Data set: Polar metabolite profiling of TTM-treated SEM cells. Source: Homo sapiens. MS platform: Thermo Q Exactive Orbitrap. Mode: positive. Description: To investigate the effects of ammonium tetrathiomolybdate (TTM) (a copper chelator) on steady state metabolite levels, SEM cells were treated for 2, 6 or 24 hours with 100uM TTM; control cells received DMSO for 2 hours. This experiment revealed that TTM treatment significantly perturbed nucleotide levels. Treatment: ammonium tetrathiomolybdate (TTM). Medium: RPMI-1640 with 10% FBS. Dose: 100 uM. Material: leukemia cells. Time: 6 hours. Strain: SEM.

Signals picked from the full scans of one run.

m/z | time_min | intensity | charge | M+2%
487.006 | 3.38 | 1.9e6 | - | -
114.068 | 3.38 | 1.7e6 | - | -
113.074 | 3.40 | 1.3e6 | - | -
114.075 | 3.42 | 1.1e7 | 1 | -
452.929 | 3.46 | 2.1e6 | 1 | -
450.934 | 3.48 | 1.6e7 | - | -
99.056 | 3.48 | 1.3e7 | 1 | -
81.045 | 3.50 | 1.6e6 | - | -
217.071 | 3.50 | 1.2e6 | - | -
171.077 | 3.54 | 3.5e7 | 1 | 1
168.066 | 3.54 | 2.2e6 | - | -
382.071 | 3.54 | 1.7e6 | - | -
228.087 | 3.54 | 1.5e6 | - | -
445.947 | 3.54 | 1.1e6 | - | -
410.942 | 3.55 | 3.2e6 | - | -
162.076 | 3.55 | 2.8e6 | 1 | -
445.979 | 3.57 | 1.8e8 | 1 | 12
153.066 | 3.57 | 2.4e6 | - | -
144.085 | 3.57 | 1.1e6 | - | -
118.086 | 3.61 | 1.2e6 | - | -
841.952 | 3.69 | 1.0e6 | 1 | 23
257.077 | 3.75 | 1.8e6 | - | -
79.021 | 3.80 | 3.5e6 | - | -
138.055 | 3.82 | 2.7e6 | 1 | -
157.098 | 3.86 | 9.6e6 | 1 | -
156.066 | 3.86 | 3.9e6 | - | -
125.071 | 3.90 | 5.0e6 | - | -
174.077 | 3.94 | 4.4e6 | 1 | -
215.103 | 3.99 | 1.1e7 | 1 | -
143.082 | 4.03 | 1.9e8 | 1 | -
125.071 | 4.03 | 1.1e7 | 1 | -
107.061 | 4.03 | 2.2e6 | - | -
144.079 | 4.03 | 1.5e6 | - | -
491.985 | 4.03 | 1.2e6 | 1 | -
287.124 | 4.13 | 1.9e6 | 1 | -
251.103 | 4.13 | 1.8e6 | 1 | -
218.139 | 4.13 | 1.6e6 | 1 | -
129.066 | 4.17 | 6.6e6 | - | -
173.093 | 4.21 | 6.9e6 | 1 | -
186.077 | 4.26 | 8.8e6 | 1 | -
117.085 | 4.26 | 3.1e6 | 1 | -
114.067 | 4.26 | 2.7e6 | - | -
129.066 | 4.28 | 1.7e7 | 1 | -
111.056 | 4.28 | 4.6e6 | 1 | -
157.061 | 4.32 | 1.3e6 | - | -
220.118 | 4.36 | 5.4e6 | - | -
162.076 | 4.36 | 2.3e6 | 1 | -
201.088 | 4.45 | 6.6e7 | 1 | 1
187.108 | 4.49 | 1.7e6 | 1 | -
165.066 | 4.51 | 3.5e6 | 1 | -
269.114 | 4.53 | 2.3e6 | - | -
139.123 | 4.57 | 2.0e6 | - | -
176.114 | 4.59 | 1.7e7 | - | -
166.087 | 4.59 | 1.0e7 | 1 | -
378.970 | 4.59 | 2.2e6 | 1 | -
413.996 | 4.59 | 2.0e6 | - | -
417.005 | 4.59 | 2.0e6 | - | -
175.111 | 4.59 | 1.3e6 | - | -
129.105 | 4.61 | 9.3e6 | - | -
120.081 | 4.61 | 6.6e6 | 1 | -
139.123 | 4.74 | 2.0e6 | - | -
125.071 | 4.74 | 2.0e6 | - | -
413.985 | 4.76 | 1.1e6 | - | -
415.010 | 4.78 | 2.5e7 | - | -
809.980 | 4.78 | 2.3e7 | 1 | 24
414.007 | 4.84 | 1.5e8 | - | -
416.002 | 4.84 | 1.2e7 | - | -
183.077 | 4.84 | 9.2e6 | 1 | -
256.093 | 4.86 | 2.9e6 | 1 | -
353.117 | 4.86 | 1.2e6 | 1 | -
227.103 | 4.88 | 8.0e6 | 1 | -
197.093 | 4.88 | 4.6e6 | 1 | -
245.114 | 4.88 | 1.8e6 | - | -
243.098 | 4.88 | 1.6e6 | - | -
398.978 | 4.88 | 1.6e6 | 1 | 15
241.082 | 4.88 | 1.3e6 | - | -
184.061 | 4.88 | 1.2e6 | - | -
141.066 | 4.90 | 2.8e6 | - | -
275.077 | 4.90 | 1.3e6 | 1 | -
294.155 | 4.91 | 3.5e6 | 1 | -
120.066 | 4.91 | 2.2e6 | - | -
258.098 | 4.91 | 1.5e6 | 1 | -
276.145 | 4.91 | 1.4e6 | 1 | -
274.093 | 4.91 | 1.2e6 | 1 | -
127.051 | 4.91 | 1.2e6 | - | -
129.105 | 4.93 | 5.2e6 | - | -
125.071 | 4.93 | 2.5e6 | - | -
137.071 | 4.97 | 3.6e6 | - | -
139.119 | 4.97 | 2.1e6 | - | -
214.072 | 4.97 | 2.0e6 | 1 | -
188.092 | 4.97 | 1.4e6 | - | -
173.093 | 4.99 | 1.8e8 | 1 | -
171.077 | 5.01 | 7.6e6 | 1 | 16
174.090 | 5.01 | 1.3e6 | - | -
216.087 | 5.03 | 2.2e6 | 1 | -
304.300 | 5.05 | 4.3e6 | 1 | -
132.102 | 5.07 | 3.0e7 | - | -
134.082 | 5.07 | 1.8e6 | - | -
230.066 | 5.07 | 1.4e6 | - | -
111.056 | 5.09 | 2.3e7 | 1 | -
129.066 | 5.09 | 1.2e7 | 1 | -
112.040 | 5.09 | 2.0e6 | - | -
130.050 | 5.09 | 1.2e6 | - | -
215.056 | 5.12 | 1.9e6 | 1 | -
175.072 | 5.12 | 1.0e6 | - | -
132.102 | 5.14 | 3.6e7 | 1 | -
139.119 | 5.14 | 2.3e7 | - | -
86.097 | 5.14 | 9.7e6 | 1 | -
104.071 | 5.18 | 3.3e6 | - | -
83.061 | 5.18 | 2.2e6 | - | -
130.159 | 5.20 | 2.7e6 | 1 | -
159.077 | 5.22 | 4.0e7 | 1 | 1
230.114 | 5.22 | 2.1e6 | 1 | -
169.098 | 5.22 | 1.2e6 | - | -
141.066 | 5.24 | 4.5e6 | 1 | -
155.082 | 5.28 | 1.3e7 | 1 | -
225.087 | 5.28 | 1.5e6 | 1 | -
204.124 | 5.30 | 1.6e7 | 1 | -
206.103 | 5.30 | 3.5e6 | 1 | -
158.118 | 5.30 | 1.2e6 | 1 | -
86.060 | 5.32 | 3.0e6 | - | -
232.082 | 5.34 | 2.1e6 | - | -
284.077 | 5.37 | 1.3e6 | - | -
186.077 | 5.39 | 9.1e6 | 1 | -
250.093 | 5.39 | 1.5e6 | - | -
814.936 | 5.41 | 3.0e6 | - | -
111.092 | 5.41 | 2.9e6 | - | -
79.021 | 5.41 | 1.9e6 | - | -
217.119 | 5.41 | 1.7e6 | 1 | -
176.092 | 5.41 | 1.4e6 | - | -
239.140 | 5.41 | 1.0e6 | - | -
192.087 | 5.43 | 2.0e7 | 1 | 1
418.962 | 5.43 | 3.4e6 | 1 | -
257.114 | 5.47 | 1.3e6 | 1 | -
187.072 | 5.49 | 2.2e6 | - | -
106.087 | 5.49 | 1.4e6 | - | -
132.102 | 5.60 | 2.9e7 | - | -
139.119 | 5.60 | 2.0e7 | - | -
92.110 | 5.60 | 4.5e6 | - | -
118.087 | 5.62 | 1.2e8 | 1 | 1
231.098 | 5.62 | 1.2e7 | 1 | -
119.090 | 5.62 | 7.0e6 | 1 | -
217.082 | 5.62 | 3.1e6 | - | -
176.140 | 5.66 | 3.4e6 | - | -
234.078 | 5.68 | 1.2e6 | - | -
111.092 | 5.70 | 3.1e6 | - | -
102.055 | 5.74 | 2.9e7 | - | -
161.093 | 5.76 | 1.1e6 | - | -
113.071 | 5.83 | 1.3e7 | 1 | -
133.072 | 5.83 | 9.2e6 | 1 | -
156.073 | 5.83 | 6.7e6 | - | -
155.054 | 5.83 | 2.8e6 | - | -
299.124 | 5.83 | 2.7e6 | - | -
90.066 | 5.83 | 1.6e6 | - | -
127.087 | 5.83 | 1.4e6 | 1 | -
209.093 | 5.85 | 1.3e6 | 1 | -
317.135 | 5.85 | 1.3e6 | 1 | -
200.104 | 5.89 | 1.3e6 | - | -
74.097 | 5.91 | 1.8e6 | - | -
138.077 | 5.91 | 1.3e6 | - | -
156.073 | 5.93 | 8.6e6 | - | -
275.124 | 5.93 | 3.8e6 | - | -
221.114 | 5.93 | 3.6e6 | 1 | -
138.049 | 5.93 | 3.0e6 | - | -
188.071 | 5.93 | 2.6e6 | 1 | -
450.935 | 5.93 | 1.9e6 | - | -
548.012 | 5.95 | 4.8e6 | 1 | 14
150.059 | 5.95 | 2.7e6 | 1 | 5
205.098 | 5.95 | 2.0e6 | - | -
90.055 | 5.95 | 1.7e6 | - | -
203.103 | 6.03 | 8.6e7 | 1 | 1
102.055 | 6.06 | 7.7e7 | - | -
120.066 | 6.06 | 5.8e7 | 1 | 1
72.045 | 6.06 | 1.5e6 | - | -
138.077 | 6.06 | 1.3e6 | - | -
84.045 | 6.08 | 2.1e6 | 1 | -
74.060 | 6.08 | 1.0e6 | - | -
516.040 | 6.14 | 1.3e6 | 1 | 11
119.082 | 6.16 | 2.7e6 | 1 | -
222.098 | 6.18 | 1.7e7 | 1 | -
103.059 | 6.18 | 3.6e6 | 1 | -
159.077 | 6.26 | 5.0e7 | 1 | 1
141.066 | 6.26 | 4.2e7 | 1 | -
143.082 | 6.26 | 1.7e7 | - | -
123.056 | 6.26 | 4.0e6 | - | -
102.055 | 6.29 | 6.3e7 | - | -
276.108 | 6.33 | 1.8e6 | - | -
167.155 | 6.33 | 1.6e6 | - | -
461.360 | 6.43 | 1.1e6 | - | -
145.072 | 6.51 | 1.7e6 | - | -
205.105 | 6.53 | 2.7e6 | - | -
227.087 | 6.53 | 1.7e6 | - | -
436.144 | 6.53 | 1.2e6 | - | -
198.077 | 6.54 | 2.4e6 | 1 | -
227.103 | 6.54 | 1.8e6 | 1 | -
280.139 | 6.54 | 1.5e6 | 1 | -
139.123 | 6.56 | 6.7e6 | 1 | -
226.072 | 6.56 | 4.0e6 | 1 | -
180.066 | 6.56 | 1.0e6 | - | -
230.066 | 6.58 | 2.2e6 | 1 | -
